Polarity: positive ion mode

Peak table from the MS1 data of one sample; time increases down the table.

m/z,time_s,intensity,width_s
873.527,887,1.2e1,3
540.203,888,2.4e1,5
354.343,888,2.2e1,6
508.494,888,2.0e1,8
578.201,888,1.5e1,10
602.589,889,1.2e1,5
562.551,889,2.0e1,2
449.267,890,2.9e1,5
271.098,890,2.0e1,7
560.521,890,1.7e1,4
290.613,890,1.5e1,4
530.482,890,1.1e1,6
660.644,891,1.5e1,4
614.569,891,1.2e1,4
183.965,891,1.1e1,7
145.956,891,3.1e1,5
244.897,891,1.4e1,3
101.072,892,3.9e1,13
101.013,892,2.5e1,7
552.573,892,1.8e1,4
506.487,892,1.7e1,6
516.463,892,1.5e1,3
140.997,892,5.8e1,5
486.295,892,1.4e1,3
337.282,892,1.3e1,4
508.488,893,2.4e1,7
592.591,893,2.2e1,6
564.546,893,2.1e1,5
291.621,893,1.9e1,3
468.289,893,1.8e1,3
302.985,893,3.4e1,7
483.275,893,2.1e1,9
186.986,894,3.8e1,6
453.785,894,2.4e1,5
241.886,894,2.4e1,4
580.584,894,1.9e1,5
624.663,894,1.7e1,6
470.470,894,1.2e1,8
145.961,894,3.8e1,8
522.503,894,2.7e1,13
508.289,894,2.2e1,6
582.610,894,1.7e1,4
113.968,894,1.5e1,5
600.430,894,1.1e1,3
138.980,895,2.6e1,7
520.493,895,2.4e1,12
636.650,895,1.6e1,5
540.449,895,1.5e1,4
521.496,895,1.3e1,4
258.913,895,1.1e1,2
641.134,896,2.9e1,7
620.616,896,2.6e1,4
540.202,896,2.4e1,5
613.210,896,2.3e1,4
687.150,896,2.2e1,14
453.796,896,1.9e1,4
538.542,896,2.0e1,4
581.597,896,1.1e1,5
588.537,896,1.0e1,3
466.273,897,4.0e1,6
537.541,897,1.4e1,4
140.999,897,5.1e1,3
311.270,897,4.5e1,3
496.476,898,2.8e1,5
630.612,898,2.0e1,6
494.474,898,1.9e1,3
578.198,898,1.8e1,5
484.495,898,1.7e1,5
292.618,898,1.3e1,6
597.601,898,1.2e1,5
536.520,898,2.5e1,6
483.264,898,2.4e1,4
524.523,898,2.2e1,5
546.509,898,1.9e1,9
634.633,898,1.9e1,7
115.967,899,4.8e1,7
608.611,899,2.2e1,5
340.181,899,1.9e1,4
117.963,899,1.7e1,4
102.507,899,1.1e1,4
284.922,899,3.6e1,4
606.606,899,2.4e1,6
548.537,899,1.8e1,5
544.202,899,1.1e1,5
270.102,900,5.0e1,10
144.989,900,3.5e1,8
336.330,900,3.0e1,7
304.977,900,2.7e1,5
468.285,900,2.4e1,4
624.646,900,2.1e1,4
101.075,900,4.0e1,7
142.991,900,3.6e1,10
263.239,900,3.4e1,2
506.481,900,2.3e1,9
633.632,900,1.3e1,2
311.265,901,4.6e1,6
536.533,901,2.3e1,4
433.241,901,1.9e1,9
595.610,901,1.4e1,5
185.994,901,1.3e1,3
547.512,901,1.2e1,8
558.524,901,1.7e1,4
223.995,902,5.1e1,7
313.914,902,1.3e1,4
466.277,902,4.3e1,6
113.964,902,2.3e1,5
642.139,902,1.6e1,3
282.287,903,4.2e1,7
506.472,903,1.9e1,6
591.584,903,1.4e1,9
626.224,903,1.4e1,4
284.916,903,3.4e1,4
621.281,903,2.9e1,3
584.239,903,1.2e1,4
138.982,904,3.5e1,8
620.617,904,2.7e1,5
641.126,904,2.4e1,5
596.613,904,2.3e1,8
453.795,904,2.2e1,5
967.558,904,1.9e1,5
113.520,904,1.3e1,5
449.273,904,5.9e1,19
448.263,904,3.8e1,4
291.622,904,2.7e1,4
574.542,904,2.1e1,6
642.150,904,1.3e1,5
185.983,904,1.2e1,4
516.344,904,1.1e1,3
115.968,905,5.6e1,18
101.509,905,4.8e1,37
540.208,905,3.8e1,9
524.527,905,2.6e1,7
678.683,905,1.8e1,6
506.257,905,2.7e1,7
618.584,905,2.0e1,3
609.605,905,1.1e1,8
144.986,906,5.4e1,9
588.554,906,1.8e1,4
642.565,906,1.3e1,6
663.680,906,1.1e1,3
100.963,906,2.7e1,5
576.570,906,2.6e1,6
648.642,906,2.4e1,5
117.964,906,2.4e1,5
624.635,906,1.9e1,4
271.097,906,1.8e1,5
542.218,907,4.6e1,8
534.513,907,2.6e1,10
291.276,907,2.3e1,3
112.099,907,1.3e1,6
101.012,907,4.3e1,14
606.598,907,3.2e1,7
538.529,907,3.1e1,3
506.490,907,2.0e1,4
989.552,907,2.0e1,5
146.977,907,2.0e1,4
581.214,907,1.7e1,3
593.581,907,1.6e1,5
605.594,907,1.5e1,8
111.976,907,1.1e1,4
284.916,908,3.9e1,7
520.496,908,3.1e1,7
270.100,908,2.9e1,8
448.257,908,2.9e1,6
313.909,908,2.7e1,4
1025.481,908,2.1e1,4
137.971,908,1.8e1,4
533.492,908,1.4e1,5
636.652,908,3.2e1,6
304.980,908,3.1e1,5
526.536,908,2.6e1,5
271.102,908,2.0e1,9
602.569,908,1.9e1,6
223.992,909,4.7e1,4
604.594,909,2.4e1,4
600.547,909,1.6e1,5
649.663,909,1.1e1,7
110.020,909,3.2e1,24
991.561,909,2.4e1,7
662.651,909,2.3e1,5
483.288,909,1.5e1,8
550.537,910,3.5e1,8
510.505,910,2.9e1,3
562.540,910,2.7e1,3
969.579,910,2.5e1,10
113.967,910,2.5e1,13
494.822,910,2.1e1,5
639.135,910,2.1e1,5
136.024,910,1.9e1,9
536.175,910,1.7e1,5
968.572,910,1.4e1,5
480.450,910,1.3e1,6
311.267,910,3.0e1,11
534.504,910,2.8e1,5
646.635,910,2.0e1,6
381.212,910,1.8e1,3
114.078,910,1.1e1,4
165.995,911,3.4e1,16
142.993,911,3.4e1,19
634.636,911,3.3e1,7
566.566,911,3.2e1,8
592.589,911,2.9e1,5
687.152,911,2.8e1,5
624.646,911,2.6e1,6
103.960,911,2.1e1,12
506.477,911,2.1e1,7
685.136,911,2.0e1,5
113.519,911,1.7e1,3
626.214,911,1.6e1,3
149.025,911,1.2e1,4
245.886,911,4.4e1,16
590.582,911,2.3e1,4
538.210,911,2.0e1,6
256.918,911,1.8e1,6
553.553,911,1.4e1,3
692.713,911,1.2e1,3
577.551,911,1.2e1,6
637.653,911,1.1e1,8
494.479,912,2.1e1,6
482.479,912,2.1e1,7
1125.399,912,1.0e1,5
618.610,912,2.6e1,4
468.279,912,2.3e1,4
551.549,912,2.2e1,7
291.624,912,2.0e1,6
583.611,912,1.6e1,5
466.441,912,1.3e1,4
449.274,913,4.9e1,9
622.643,913,2.8e1,4
682.154,913,2.6e1,3
658.629,913,1.8e1,3
186.986,913,5.1e1,4
145.959,913,4.4e1,20
687.137,913,2.6e1,4
100.959,913,2.6e1,5
486.302,913,1.8e1,8
645.620,913,1.0e1,3
508.505,914,2.8e1,7
609.621,914,2.0e1,5
136.021,914,1.9e1,3
581.233,914,1.8e1,3
492.465,914,1.8e1,4
507.463,914,1.7e1,6
102.093,914,1.5e1,3
468.467,914,1.2e1,4
144.988,914,4.7e1,3
524.524,914,3.3e1,5
641.131,914,3.2e1,5
967.540,914,1.8e1,8
545.199,914,1.7e1,4
715.191,914,1.6e1,4
101.962,914,1.5e1,4
504.465,914,1.4e1,5
549.509,914,1.2e1,5
580.211,915,4.7e1,4
453.790,915,3.3e1,13
496.491,915,2.9e1,5
525.519,915,1.4e1,6
570.476,915,1.1e1,5
589.253,915,4.7e1,4
186.984,915,4.6e1,11
146.986,915,2.9e1,4
558.501,915,1.7e1,7
246.885,915,1.3e1,10
101.011,916,4.6e1,29
538.535,916,4.4e1,4
534.512,916,3.2e1,9
632.622,916,3.1e1,15
393.210,916,2.3e1,4
506.470,916,2.0e1,5
102.509,916,1.6e1,13
138.983,916,3.4e1,9
602.569,916,2.0e1,5
676.656,916,1.7e1,4
548.525,917,3.1e1,7
643.145,917,2.6e1,4
638.653,917,2.2e1,7
648.660,917,1.9e1,4
678.694,917,1.5e1,4
519.485,917,1.1e1,4
969.564,917,3.1e1,7
256.921,917,1.8e1,4
100.964,917,1.7e1,4
554.179,918,4.9e1,5
592.586,918,3.3e1,3
555.187,918,3.0e1,4
610.629,918,2.7e1,3
580.579,918,2.4e1,9
556.176,918,2.2e1,4
112.971,918,1.6e1,6
547.500,918,1.2e1,6
533.493,918,1.1e1,8
560.140,918,5.7e1,4
519.140,918,3.8e1,4
578.571,918,3.5e1,14
584.224,918,3.3e1,5
117.966,918,2.7e1,6
575.546,918,2.1e1,4
992.563,918,2.0e1,6
567.569,918,1.7e1,4
144.988,919,5.4e1,7
508.491,919,3.2e1,4
561.151,919,3.0e1,4
595.603,919,2.6e1,5
624.663,919,2.2e1,3
244.893,919,2.1e1,6
609.631,919,1.7e1,5
552.552,919,3.6e1,3
590.562,919,3.1e1,4
520.486,919,2.6e1,3
511.503,919,2.2e1,3
509.490,919,2.0e1,9
1025.498,919,1.8e1,7
313.913,919,1.8e1,7
576.559,920,3.2e1,7
560.508,920,2.4e1,6
580.223,920,4.6e1,6
596.614,920,3.1e1,9
142.989,920,3.1e1,6
546.510,920,2.6e1,8
103.957,920,2.1e1,4
270.287,920,2.1e1,5
549.537,920,2.0e1,5
686.671,920,1.7e1,4
518.485,920,1.6e1,4
239.241,920,1.5e1,4
566.571,921,5.0e1,11
536.522,921,4.1e1,14
447.251,921,3.3e1,8
660.646,921,2.8e1,6
551.536,921,2.4e1,6
484.496,921,2.2e1,7
648.647,921,1.9e1,3
540.213,921,1.5e1,5
546.199,921,1.1e1,2
564.559,921,4.8e1,10
115.967,921,4.7e1,22
592.582,921,4.0e1,3
608.614,921,3.3e1,3
529.258,921,2.6e1,4
100.958,921,2.3e1,15
606.599,922,4.1e1,14
510.497,922,3.6e1,5
114.018,922,2.7e1,14
588.552,922,2.6e1,13
560.525,922,2.5e1,9
102.132,922,2.0e1,8
302.908,922,1.5e1,4
550.543,922,5.1e1,14
538.541,922,4.3e1,4
542.215,922,4.2e1,9
337.278,922,1.4e1,5
315.292,922,1.3e1,4
108.518,922,1.2e1,15
684.625,922,1.1e1,4
594.595,923,5.3e1,5
223.992,923,5.2e1,10
110.021,923,2.3e1,14
113.969,923,2.0e1,5
642.135,923,1.2e1,4
449.279,923,5.9e1,13
145.961,923,4.7e1,3
506.468,923,2.1e1,7
664.671,923,1.9e1,2
689.653,923,1.2e1,5
618.598,924,3.1e1,3
579.567,924,2.4e1,5
465.270,924,2.7e1,4
682.162,924,2.5e1,6
244.896,924,1.7e1,5
494.825,924,1.5e1,5
492.468,924,1.4e1,5
580.214,925,4.6e1,8
534.516,925,3.0e1,4
520.491,925,2.8e1,5
709.136,925,2.3e1,4
241.889,925,1.8e1,6
291.626,925,1.5e1,4
144.984,925,5.3e1,6
522.506,925,4.1e1,11
284.918,925,3.5e1,16
186.982,926,4.8e1,6
138.979,926,2.9e1,5
602.569,926,2.7e1,6
646.631,926,2.6e1,8
304.980,926,2.1e1,4
101.967,926,1.5e1,10
608.620,926,4.4e1,7
548.516,926,4.2e1,6
540.561,926,4.1e1,4
245.885,926,3.5e1,3
537.527,926,2.2e1,4
532.493,926,2.2e1,7
666.706,926,1.1e1,6
500.513,926,1.1e1,5
636.637,927,3.3e1,6
563.533,927,2.1e1,7
635.632,927,2.0e1,6
715.207,927,1.7e1,7
183.963,927,1.4e1,4
